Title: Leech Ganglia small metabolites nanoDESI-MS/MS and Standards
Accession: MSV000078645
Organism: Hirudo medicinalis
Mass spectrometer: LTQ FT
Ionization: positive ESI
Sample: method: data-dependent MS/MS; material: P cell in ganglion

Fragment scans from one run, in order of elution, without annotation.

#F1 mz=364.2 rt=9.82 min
strong (>30%): 226.8 246.7
medium (5-30%): 148.9 264.9 305.1 317.0 345.0 346.0 347.0
weak (<5%): 184.9 203.0 243.0 247.9 251.0 295.0 296.8 319.0

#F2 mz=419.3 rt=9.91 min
strong (>30%): 374.8 400.9
medium (5-30%): 148.9 274.4 274.9 293.0 322.9 340.9 351.0 356.9 373.0 375.8 390.9 395.1 396.0 399.9 401.9
weak (<5%): 358.0

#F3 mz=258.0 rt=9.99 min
strong (>30%): 216.8 234.8 238.9 239.8 257.8
weak (<5%): 240.9

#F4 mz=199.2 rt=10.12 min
strong (>30%): 110.9 157.9 181.0
medium (5-30%): 163.0 179.9
weak (<5%): 116.0

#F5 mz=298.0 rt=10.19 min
strong (>30%): 210.9 271.0 278.9
medium (5-30%): 225.0 228.8 250.9 253.0 256.9 274.9 280.0 281.0
weak (<5%): 226.1 268.9 273.8

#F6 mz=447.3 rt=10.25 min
strong (>30%): 428.8 429.9 430.9
medium (5-30%): 140.9 149.0 288.4 289.0 307.1 350.9 378.9 379.9 400.9 402.0 405.2 411.0 427.9
weak (<5%): 399.9 423.9
